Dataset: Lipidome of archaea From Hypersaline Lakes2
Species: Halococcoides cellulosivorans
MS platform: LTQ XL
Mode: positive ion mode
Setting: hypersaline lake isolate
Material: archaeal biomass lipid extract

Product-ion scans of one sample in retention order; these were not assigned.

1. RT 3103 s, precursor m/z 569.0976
strong (>30%): 560.487
medium (5-30%): 547.211 229.836 552.039 525.043 265.200 243.280 361.895 515.047 250.727 273.965 185.916 309.293 472.215

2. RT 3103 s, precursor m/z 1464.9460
strong (>30%): 1441.865 1442.643
medium (5-30%): 1443.437 1409.369 1347.481 1424.966 1371.430 1405.487 1406.387 1372.190 1408.462 1453.997 666.475
weak (<5%): 1170.028

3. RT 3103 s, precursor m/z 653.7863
strong (>30%): 645.208
medium (5-30%): 546.941 547.607 646.143 601.231 349.995 635.565 221.249 273.821 327.707 373.409 636.595 372.795 371.690

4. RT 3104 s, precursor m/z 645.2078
strong (>30%): 546.838 623.039 229.782 547.667 600.977 349.948 306.130 273.847 371.731
medium (5-30%): 329.185 285.282 295.749 221.210 327.651

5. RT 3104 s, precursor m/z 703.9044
strong (>30%): 694.897 694.097 569.131 695.694
medium (5-30%): 251.772 651.218 355.716 673.339 399.809 229.781 221.138 177.141 273.701 295.859

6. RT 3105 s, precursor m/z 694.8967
strong (>30%): 568.862 569.669
medium (5-30%): 273.723 679.592 651.116 251.808 177.163 650.098 229.742 221.272 383.162 560.664 207.852 355.778

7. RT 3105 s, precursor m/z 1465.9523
strong (>30%): 1442.758 1442.036 1409.251
medium (5-30%): 1443.546 1405.938 1406.781 1295.918 1410.240 1371.023 1276.984 1348.614 1347.900 666.457 1424.846

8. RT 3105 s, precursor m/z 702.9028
strong (>30%): 694.226 569.139 695.167
medium (5-30%): 273.879 651.257 355.943 265.189 221.241 673.010 229.772 377.713 295.681 317.659 570.091

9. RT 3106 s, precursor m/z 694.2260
strong (>30%): 569.066
medium (5-30%): 672.436 229.795 309.362 177.085 221.185 265.302 650.058 691.903 560.536 354.728 574.982 353.163 514.729

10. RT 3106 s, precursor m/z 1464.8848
strong (>30%): 1441.818 1442.592 1405.657
medium (5-30%): 1347.225 1409.522 1436.008 1408.672 1348.044 587.420 1406.742 1450.715 1422.922 1326.051 650.487

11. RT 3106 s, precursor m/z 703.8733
strong (>30%): 695.240 693.984 569.109 694.619
medium (5-30%): 273.783 229.906 570.129 651.334 673.283 355.986 177.189 221.225 686.505 309.236

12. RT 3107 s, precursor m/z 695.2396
strong (>30%): 569.171
medium (5-30%): 221.273 355.671 251.768 651.088 650.220 265.164 282.340 679.336 377.814 177.185 569.901 652.652 629.368
